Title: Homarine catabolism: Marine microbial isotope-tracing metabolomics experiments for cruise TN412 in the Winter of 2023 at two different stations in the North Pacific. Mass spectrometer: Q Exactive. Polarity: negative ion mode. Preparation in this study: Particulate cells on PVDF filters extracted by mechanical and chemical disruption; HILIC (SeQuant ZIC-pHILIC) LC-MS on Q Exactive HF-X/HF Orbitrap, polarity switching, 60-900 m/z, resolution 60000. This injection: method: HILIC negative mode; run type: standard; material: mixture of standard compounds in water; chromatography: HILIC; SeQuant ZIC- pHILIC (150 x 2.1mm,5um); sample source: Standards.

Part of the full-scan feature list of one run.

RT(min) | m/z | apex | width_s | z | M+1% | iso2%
13.13 | 87.019 | 2.8e4 | 7 | - | - | -
13.15 | 300.924 | 4.1e4 | 18 | - | - | -
13.16 | 255.923 | 5.1e4 | 15 | - | - | -
13.18 | 271.105 | 1.4e5 | 10 | - | - | -
13.18 | 61.027 | 7.5e4 | 17 | - | - | -
13.18 | 194.970 | 3.5e4 | 10 | - | - | -
13.19 | 221.445 | 4.0e4 | 10 | - | - | -
13.19 | 243.932 | 3.8e4 | 6 | - | - | -
13.21 | 312.397 | 6.4e4 | 12 | - | - | -
13.22 | 151.039 | 4.5e4 | 29 | - | - | -
13.22 | 207.948 | 3.4e4 | 12 | - | - | -
13.25 | 174.974 | 4.9e4 | 38 | - | - | -
13.28 | 278.997 | 7.5e4 | 14 | - | - | -
13.30 | 61.017 | 2.0e5 | 4 | - | - | -
13.30 | 214.081 | 1.3e5 | 14 | - | - | -
13.30 | 61.036 | 8.1e4 | 16 | - | - | -
13.30 | 123.950 | 3.4e4 | 38 | - | - | -
13.32 | 158.996 | 8.3e4 | 9 | - | - | -
13.33 | 91.029 | 8.6e4 | 17 | - | - | -
13.33 | 116.692 | 6.3e4 | 6 | - | - | -
13.33 | 61.005 | 5.9e4 | 12 | - | - | -
13.33 | 117.346 | 5.9e4 | 7 | - | - | -
13.33 | 788.933 | 5.8e4 | 7 | - | - | -
13.33 | 254.982 | 5.4e4 | 6 | - | - | -
13.35 | 156.000 | 9.7e4 | 96 | - | - | -
13.35 | 137.940 | 8.7e4 | 54 | - | - | -
13.35 | 272.981 | 8.4e4 | 8 | - | - | -
13.35 | 80.916 | 4.8e4 | 21 | - | - | -
13.35 | 139.000 | 4.6e4 | 8 | - | - | -
13.36 | 214.989 | 1.3e5 | 9 | - | - | -
13.36 | 132.056 | 7.8e4 | 23 | - | - | -
13.38 | 135.944 | 1.8e5 | 72 | - | - | -
13.38 | 172.976 | 1.3e5 | 61 | - | - | -
13.39 | 61.998 | 1.2e5 | 195 | - | - | -
13.39 | 63.999 | 8.2e4 | 362 | - | - | -
13.41 | 61.027 | 7.7e4 | 23 | - | - | -
13.41 | 136.051 | 4.3e4 | 8 | - | - | -
13.44 | 187.958 | 4.5e4 | 29 | - | - | -
13.44 | 158.963 | 4.1e4 | 27 | - | - | -
13.46 | 214.080 | 1.4e5 | 30 | - | - | -
13.47 | 151.039 | 3.5e4 | 8 | - | - | -
13.47 | 78.918 | 3.5e4 | 7 | - | - | -
13.49 | 221.937 | 3.0e4 | 10 | - | - | -
13.49 | 99.044 | 2.5e4 | 8 | - | - | -
13.50 | 134.960 | 5.4e4 | 41 | - | - | -
13.52 | 115.003 | 2.7e4 | 5 | - | - | -
13.54 | 94.992 | 6.8e4 | 7 | - | - | -
13.54 | 258.944 | 3.7e4 | 7 | - | - | -
13.54 | 199.170 | 3.1e4 | 4 | - | - | -
13.55 | 184.994 | 9.0e4 | 9 | - | - | -
13.55 | 242.985 | 6.3e4 | 9 | - | - | -
13.55 | 174.974 | 4.3e4 | 44 | - | - | -
13.58 | 83.024 | 1.9e5 | 5 | - | - | -
13.58 | 109.040 | 1.5e5 | 5 | - | - | -
13.58 | 107.035 | 1.1e5 | 6 | - | - | -
13.58 | 230.955 | 5.4e4 | 27 | - | - | -
13.58 | 212.018 | 3.9e4 | 42 | - | - | -
13.58 | 226.902 | 3.2e4 | 14 | - | - | -
13.58 | 100.039 | 2.8e4 | 10 | - | - | -
13.60 | 65.013 | 8.9e4 | 32 | - | - | -
13.60 | 256.236 | 4.3e4 | 12 | - | - | -
13.60 | 274.945 | 3.7e4 | 16 | - | - | -
13.60 | 157.000 | 2.1e4 | 7 | - | - | -
13.61 | 242.933 | 4.5e4 | 25 | - | - | -
13.61 | 257.423 | 3.6e4 | 12 | - | - | -
13.61 | 228.070 | 2.8e4 | 15 | - | - | -
13.63 | 340.892 | 3.0e4 | 19 | - | - | -
13.65 | 243.933 | 3.1e4 | 18 | - | - | -
13.65 | 96.008 | 2.5e4 | 12 | - | - | -
13.66 | 194.906 | 4.5e4 | 58 | - | - | -
13.66 | 72.008 | 3.7e4 | 16 | - | - | -
13.68 | 208.449 | 3.4e4 | 12 | - | - | -
13.68 | 230.967 | 3.3e4 | 18 | - | - | -
13.68 | 114.934 | 2.9e4 | 11 | - | - | -
13.70 | 264.413 | 2.9e4 | 12 | - | - | -
13.70 | 145.973 | 2.6e4 | 5 | - | - | -
13.70 | 191.943 | 2.5e4 | 8 | - | - | -
13.71 | 254.924 | 4.6e4 | 76 | - | - | -
13.74 | 311.897 | 6.9e4 | 11 | - | - | -
13.74 | 199.170 | 3.8e4 | 13 | - | - | -
13.74 | 288.958 | 2.9e4 | 12 | - | - | -
13.74 | 222.437 | 2.4e4 | 9 | - | - | -
13.76 | 311.399 | 7.3e4 | 21 | - | - | -
13.76 | 94.991 | 5.1e4 | 6 | - | - | -
13.76 | 258.944 | 4.6e4 | 20 | - | - | -
13.76 | 254.425 | 4.2e4 | 15 | - | - | -
13.76 | 95.975 | 4.1e4 | 12 | - | - | -
13.76 | 347.882 | 3.2e4 | 6 | - | - | -
13.77 | 312.398 | 5.9e4 | 21 | - | - | -
13.77 | 312.897 | 4.5e4 | 25 | - | - | -
13.77 | 212.133 | 3.9e4 | 86 | - | - | -
13.77 | 340.917 | 3.1e4 | 11 | - | - | -
13.77 | 208.449 | 2.9e4 | 8 | - | - | -
13.79 | 221.445 | 4.9e4 | 9 | - | - | -
13.79 | 165.019 | 3.2e4 | 22 | - | - | -
13.80 | 257.948 | 4.9e4 | 20 | - | - | -
13.80 | 145.123 | 4.7e4 | 9 | - | - | -
13.80 | 253.925 | 4.6e4 | 20 | - | - | -
13.80 | 212.876 | 3.3e4 | 28 | - | - | -
13.83 | 102.055 | 5.7e4 | 19 | - | - | -
